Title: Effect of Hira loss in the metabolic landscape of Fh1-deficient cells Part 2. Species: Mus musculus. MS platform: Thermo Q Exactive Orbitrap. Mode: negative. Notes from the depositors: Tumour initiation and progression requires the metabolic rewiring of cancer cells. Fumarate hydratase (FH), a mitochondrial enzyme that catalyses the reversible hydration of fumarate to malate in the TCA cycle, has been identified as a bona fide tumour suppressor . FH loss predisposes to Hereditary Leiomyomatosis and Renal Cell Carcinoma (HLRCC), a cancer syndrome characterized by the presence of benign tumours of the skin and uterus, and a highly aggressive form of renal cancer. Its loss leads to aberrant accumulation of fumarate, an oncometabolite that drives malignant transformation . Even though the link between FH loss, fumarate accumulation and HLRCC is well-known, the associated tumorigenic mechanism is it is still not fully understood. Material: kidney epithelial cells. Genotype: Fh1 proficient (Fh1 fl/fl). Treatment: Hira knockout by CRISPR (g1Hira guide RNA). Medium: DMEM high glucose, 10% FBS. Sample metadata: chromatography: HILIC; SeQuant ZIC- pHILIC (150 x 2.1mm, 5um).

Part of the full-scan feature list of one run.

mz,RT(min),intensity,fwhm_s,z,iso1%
416.842,18.12,5.2e6,6,1,5
204.913,18.14,1.9e7,10,1,2
244.906,18.14,1.4e7,8,1,2
432.816,18.14,2.6e6,6,-,-
288.896,18.14,1.9e6,8,-,-
472.809,18.14,1.0e6,5,-,-
178.934,18.16,8.0e6,10,1,1
326.852,18.16,5.4e6,8,1,3
366.844,18.16,2.9e6,8,-,-
182.931,18.18,1.0e7,13,1,2
260.880,18.18,8.1e6,9,1,2
138.942,18.18,6.6e6,13,1,1
200.942,18.18,2.8e6,13,1,3
304.870,18.18,1.9e6,9,-,-
382.819,18.18,1.6e6,9,1,5
448.790,18.18,1.5e6,8,-,-
342.826,18.20,3.5e6,9,1,4
194.908,18.20,1.2e6,10,-,-
464.764,18.20,1.1e6,9,-,-
282.888,18.20,9.9e5,10,-,-
220.887,18.23,1.8e7,10,1,2
276.854,18.23,4.4e6,9,1,3
72.970,18.23,3.7e6,14,-,-
320.844,18.23,2.4e6,9,1,4
398.792,18.23,1.0e6,9,-,-
116.960,18.25,2.5e7,14,1,1
160.949,18.25,1.3e7,14,1,2
139.976,18.25,1.0e7,14,-,-
236.861,18.25,9.1e6,9,1,2
198.905,18.25,6.7e6,11,1,3
95.986,18.25,6.2e6,14,1,2
154.915,18.25,2.5e6,10,-,-
358.800,18.25,1.8e6,10,1,4
336.818,18.25,1.6e6,9,-,-
292.828,18.25,1.1e6,9,-,-
129.092,18.29,1.1e6,24,-,-
94.981,18.29,1.0e6,5,-,-
101.061,18.31,7.3e6,20,-,-
91.022,18.31,3.2e6,22,-,-
94.981,18.37,1.1e6,38,-,-
129.092,18.44,1.1e6,15,-,-
101.061,18.48,7.4e6,8,-,-
143.108,18.50,2.2e6,52,-,-
96.970,18.50,1.1e6,9,-,-
128.035,18.52,9.8e5,14,-,-
129.092,18.58,1.1e6,8,-,-
96.970,18.67,1.1e6,8,-,-
91.022,18.71,3.0e6,25,-,-
129.092,18.73,1.1e6,6,-,-
101.061,18.75,7.3e6,18,-,-
162.960,18.77,2.2e6,5,-,-
228.932,18.77,2.0e6,6,-,-
188.939,18.77,1.4e6,5,-,-
122.968,18.77,1.2e6,5,-,-
129.092,18.80,1.1e6,8,-,-
128.035,18.80,1.1e6,18,-,-
101.061,18.84,7.3e6,15,-,-
91.022,18.88,3.0e6,10,-,-
129.092,19.05,1.1e6,12,-,-
100.986,19.16,1.6e6,9,-,-
129.092,19.24,1.1e6,18,-,-
101.061,19.27,6.9e6,5,-,-
128.035,19.39,1.1e6,33,-,-
96.970,19.41,1.2e6,14,-,-
100.986,19.46,2.2e6,5,-,-
101.061,19.48,7.0e6,8,-,-
143.108,19.48,2.2e6,14,-,-
96.970,19.48,1.2e6,5,-,-
171.139,19.50,1.5e6,8,-,-
129.092,19.52,1.1e6,8,-,-
91.022,19.54,2.8e6,8,-,-
101.061,19.61,6.9e6,6,-,-
96.970,19.63,1.1e6,9,-,-
91.022,19.65,2.8e6,6,-,-
101.061,19.69,6.7e6,5,-,-
96.970,19.76,1.2e6,52,-,-
101.061,19.84,7.0e6,14,-,-
91.022,19.89,2.7e6,12,-,-
129.092,19.91,1.1e6,44,-,-
94.993,19.93,1.0e6,24,-,-
100.986,19.97,3.2e6,5,-,-
116.929,19.97,2.2e6,5,-,-
91.022,20.06,2.9e6,22,-,-
91.022,20.31,2.8e6,4,-,-
101.061,20.35,6.9e6,24,-,-
171.139,20.38,1.6e6,52,-,-
129.092,20.40,1.1e6,14,-,-
94.993,20.46,1.2e6,34,-,-
96.970,20.61,1.0e6,9,-,-
94.993,20.65,1.2e6,41,-,-
169.098,20.69,2.1e6,47,-,-
96.970,20.78,1.0e6,33,-,-
129.092,20.93,1.1e6,32,-,-
91.022,21.14,2.8e6,5,-,-
101.061,21.31,7.5e6,39,-,-
171.139,21.37,1.6e6,53,-,-
129.092,21.41,1.1e6,11,-,-
91.022,21.52,3.1e6,26,-,-
129.092,21.52,1.2e6,5,-,-
171.139,21.74,1.7e6,39,-,-
129.092,21.97,1.2e6,42,-,-
101.061,21.99,8.0e6,27,-,-
91.022,22.16,3.0e6,11,-,-
166.054,22.20,2.8e6,203,-,-
101.061,22.48,8.2e6,17,-,-
91.022,22.48,3.1e6,10,-,-
166.054,22.88,3.0e6,33,-,-
101.061,23.09,8.4e6,29,-,-
143.108,23.09,2.6e6,231,-,-
129.092,23.09,1.3e6,17,-,-
128.035,23.14,1.3e6,235,-,-
93.035,23.16,2.1e6,187,-,-
91.022,23.22,3.3e6,124,-,-
166.054,23.22,3.1e6,22,-,-
171.139,23.22,1.9e6,79,-,-
101.061,23.48,8.2e6,9,-,-
128.035,23.63,1.2e6,26,-,-
101.061,23.71,8.4e6,12,-,-
166.054,23.80,3.3e6,33,-,-
166.054,23.94,3.4e6,14,-,-
129.092,23.94,1.3e6,18,-,-
128.035,24.03,1.1e6,9,-,-
128.035,24.09,1.2e6,27,-,-
101.061,24.18,8.5e6,32,-,-
166.054,24.26,3.4e6,10,-,-
166.054,24.39,3.6e6,10,-,-
129.092,24.39,1.3e6,10,-,-
166.054,24.56,3.6e6,6,-,-
101.061,24.58,8.5e6,28,-,-
166.054,24.62,3.7e6,8,-,-
128.035,24.64,1.2e6,23,-,-
101.061,24.77,8.6e6,6,-,-
